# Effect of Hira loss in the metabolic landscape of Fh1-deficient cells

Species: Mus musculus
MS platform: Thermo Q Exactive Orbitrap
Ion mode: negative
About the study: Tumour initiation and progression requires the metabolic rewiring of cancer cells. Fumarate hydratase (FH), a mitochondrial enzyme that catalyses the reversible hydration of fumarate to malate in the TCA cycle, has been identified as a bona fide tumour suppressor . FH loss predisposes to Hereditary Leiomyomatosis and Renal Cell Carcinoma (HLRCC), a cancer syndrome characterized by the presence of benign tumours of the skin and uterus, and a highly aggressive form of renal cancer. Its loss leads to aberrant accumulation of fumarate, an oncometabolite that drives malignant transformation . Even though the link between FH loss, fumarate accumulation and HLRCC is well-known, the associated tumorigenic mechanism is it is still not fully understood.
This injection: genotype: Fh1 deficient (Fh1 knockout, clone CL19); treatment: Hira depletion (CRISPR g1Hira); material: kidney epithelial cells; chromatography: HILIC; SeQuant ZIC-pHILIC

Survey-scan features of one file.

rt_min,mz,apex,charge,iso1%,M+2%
6.83,215.117,1.2e5,-,-,-
6.83,326.125,7.8e4,-,-,-
6.84,217.039,2.8e5,-,-,-
6.84,549.058,1.9e5,-,-,-
6.84,459.143,1.1e5,-,-,-
6.86,470.084,2.1e5,-,-,-
6.86,293.011,1.8e5,-,-,-
6.86,216.088,1.6e5,-,-,-
6.86,363.004,1.6e5,-,-,-
6.86,244.120,1.4e5,-,-,-
6.86,217.022,1.4e5,-,-,-
6.86,215.114,1.0e5,-,-,-
6.86,214.949,9.0e4,-,-,-
6.86,201.041,9.0e4,-,-,-
6.86,299.114,8.8e4,-,-,-
6.88,215.025,4.9e5,-,-,-
6.88,162.041,3.3e5,-,-,-
6.88,154.869,1.7e5,-,-,-
6.88,149.046,1.4e5,-,-,-
6.88,178.840,1.4e5,-,-,-
6.88,242.104,1.2e5,-,-,-
6.88,96.967,1.2e5,-,-,-
6.90,125.025,1.2e5,-,-,-
6.90,295.008,7.7e4,-,-,-
6.92,205.053,4.5e5,-,-,-
6.92,180.060,2.3e5,-,-,-
6.92,284.030,2.1e5,-,-,-
6.92,217.019,2.1e5,-,-,-
6.92,360.131,1.6e5,-,-,-
6.92,247.041,1.5e5,-,-,-
6.94,321.004,9.0e5,-,-,-
6.94,245.044,4.9e5,-,-,-
6.94,471.080,3.7e5,1,10,-
6.94,310.130,3.5e5,1,10,-
6.94,135.895,2.5e5,-,-,-
6.94,422.160,1.6e5,-,-,-
6.94,136.034,1.2e5,-,-,-
6.94,548.061,1.1e5,-,-,-
6.94,271.083,9.6e4,-,-,-
6.94,187.042,8.6e4,-,-,-
6.96,136.892,4.3e5,-,-,-
6.96,246.110,2.2e5,-,-,-
6.96,354.033,1.8e5,-,-,-
6.96,273.102,1.8e5,-,-,-
6.98,360.012,6.5e5,-,-,-
6.98,438.986,3.2e5,1,22,-
6.98,215.019,2.1e5,-,-,-
6.98,205.083,1.1e5,-,-,-
6.98,79.956,9.9e4,-,-,-
6.98,195.051,9.5e4,-,-,-
6.98,507.056,8.9e4,-,-,-
6.98,437.989,8.5e4,-,-,-
6.98,99.021,7.9e4,-,-,-
7.00,318.011,6.9e5,-,-,-
7.00,331.150,1.4e5,-,-,-
7.00,420.182,1.2e5,-,-,-
7.00,503.208,9.0e4,-,-,-
7.00,232.094,8.2e4,-,-,-
7.00,242.115,7.5e4,-,-,-
7.02,320.008,4.1e5,-,-,-
7.02,289.909,1.9e5,-,-,-
7.02,252.066,1.3e5,-,-,-
7.02,201.089,1.2e5,-,-,-
7.02,198.061,1.0e5,-,-,-
7.02,245.115,1.0e5,-,-,-
7.02,133.087,9.3e4,-,-,-
7.02,427.132,8.0e4,-,-,-
7.02,355.141,7.9e4,-,-,-
7.02,258.099,7.7e4,-,-,-
7.04,287.912,4.4e5,-,-,-
7.04,449.114,3.5e5,1,23,44
7.04,391.155,3.0e5,-,-,-
7.04,198.072,2.6e5,-,-,-
7.04,241.030,2.2e5,-,-,-
7.04,419.012,1.8e5,-,-,-
7.04,383.124,1.6e5,-,-,-
7.04,240.023,1.4e5,-,-,-
7.04,173.958,1.2e5,-,-,-
7.04,197.069,1.2e5,-,-,-
7.04,204.056,1.1e5,-,-,-
7.04,203.023,1.0e5,-,-,-
7.04,132.900,9.6e4,-,-,-
7.04,303.086,9.0e4,-,-,-
7.04,322.005,8.8e4,-,-,-
7.04,243.027,8.1e4,-,-,-
7.04,132.955,7.6e4,-,-,-
7.06,306.077,3.7e5,-,-,-
7.06,212.929,3.5e5,-,-,-
7.06,238.026,3.4e5,-,-,-
7.06,145.062,1.4e5,-,-,-
7.06,234.922,1.2e5,-,-,-
7.06,290.907,1.1e5,-,-,-
7.06,127.051,1.1e5,-,-,-
7.06,168.078,9.9e4,-,-,-
7.06,377.149,9.8e4,-,-,-
7.06,316.141,9.1e4,-,-,-
7.06,174.955,8.9e4,-,-,-
7.06,257.067,8.8e4,-,-,-
7.06,271.119,8.2e4,-,-,-
7.06,364.133,8.2e4,-,-,-
7.06,387.005,7.4e4,-,-,-
7.08,196.075,8.0e5,-,-,-
7.08,364.890,2.4e5,1,27,51
7.08,270.899,1.1e5,-,-,-
7.08,181.029,8.7e4,-,-,-
7.08,175.073,8.5e4,-,-,-
7.09,172.958,1.0e6,-,-,-
7.09,146.083,5.5e5,-,-,-
7.09,311.913,4.5e5,-,-,-
7.09,218.041,4.1e5,-,-,-
7.09,249.058,3.8e5,-,-,-
7.09,268.902,3.0e5,-,-,-
7.09,188.093,2.2e5,-,-,-
7.09,250.051,2.2e5,-,-,-
7.09,328.169,1.6e5,-,-,-
7.09,464.982,1.0e5,-,-,-
7.09,208.925,1.0e5,-,-,-
7.09,316.903,7.9e4,-,-,-
7.09,110.899,7.5e4,-,-,-
7.11,232.925,1.0e6,-,-,-
7.11,91.022,1.0e6,-,-,-
7.11,226.109,2.8e5,-,-,-
7.11,154.948,2.6e5,-,-,-
7.13,236.929,1.7e5,-,-,-
7.13,207.072,1.5e5,-,-,-
7.13,335.903,1.2e5,-,-,-
7.13,361.975,8.7e4,-,-,-
7.13,438.170,7.7e4,-,-,-
7.13,182.071,7.5e4,-,-,-
7.15,252.942,7.0e5,-,-,-
7.15,336.899,4.5e5,1,26,17
7.15,233.925,1.7e5,-,-,-
7.15,356.916,9.9e4,-,-,-
7.15,310.903,9.6e4,-,-,-
7.15,108.902,8.9e4,-,-,-
7.15,392.884,7.7e4,-,-,-
7.17,174.947,6.8e5,-,-,-
7.17,132.947,5.8e5,-,-,-
7.17,205.075,4.2e5,-,-,-
7.17,254.939,3.6e5,-,-,-
7.17,329.923,3.5e5,-,-,-
7.17,304.017,3.0e5,-,-,-
7.17,251.946,2.0e5,-,-,-
7.17,96.922,1.9e5,-,-,-
7.17,515.105,1.5e5,-,-,-
7.17,517.102,1.2e5,-,-,-
7.17,347.139,1.2e5,-,-,-
7.17,184.109,1.2e5,-,-,-
7.17,233.935,1.2e5,-,-,-
7.17,440.873,9.9e4,-,-,-
7.17,575.060,8.0e4,-,-,-
7.17,235.932,8.0e4,-,-,-
7.17,164.840,7.6e4,-,-,-
7.19,94.925,9.6e5,-,-,-
7.19,96.967,1.3e5,-,-,-
7.19,275.936,9.8e4,-,-,-
7.21,276.932,3.3e5,-,-,-
7.21,306.014,2.4e5,-,-,-
7.21,134.944,2.1e5,-,-,-
7.21,78.959,1.7e5,-,-,-
7.21,257.925,1.4e5,-,-,-
7.21,380.906,1.1e5,-,-,-
7.21,414.877,7.6e4,-,-,-
7.23,234.931,3.3e5,-,-,-
7.23,197.958,2.8e5,-,-,-
7.23,390.887,1.7e5,1,27,-
7.23,178.055,1.5e5,-,-,-
7.25,91.022,8.5e5,-,-,-
7.25,199.954,1.2e5,-,-,-
7.27,198.955,1.0e6,-,-,-
7.27,105.019,8.5e5,-,-,-
7.27,258.922,5.2e5,-,-,-
7.27,193.014,2.8e5,-,-,-
7.27,114.031,2.6e5,-,-,-
7.27,333.916,1.3e5,-,-,-
7.27,195.011,8.9e4,-,-,-
7.27,200.952,7.6e4,-,-,-
7.27,260.918,7.5e4,-,-,-
7.27,434.894,7.4e4,-,-,-
7.29,315.906,1.2e5,-,-,-
7.29,406.903,1.2e5,-,-,-
7.29,130.889,1.2e5,-,-,-
7.29,302.929,8.0e4,-,-,-
7.31,75.009,7.4e5,-,-,-
7.31,289.070,1.9e5,-,-,-
7.33,278.938,7.4e4,-,-,-
7.37,129.028,7.9e4,-,-,-
7.38,239.004,1.5e5,-,-,-
7.38,346.892,1.4e5,-,-,-
7.38,259.921,1.0e5,-,-,-
7.40,253.942,1.6e5,-,-,-
7.42,128.892,1.2e5,-,-,-
7.46,129.039,4.0e5,-,-,-
7.46,98.964,1.2e5,-,-,-
7.48,106.041,2.9e5,-,-,-
7.48,83.025,1.4e5,-,-,-
7.48,172.098,1.1e5,-,-,-
7.48,127.015,9.5e4,-,-,-
7.50,129.027,1.3e5,-,-,-
7.50,128.072,8.4e4,-,-,-
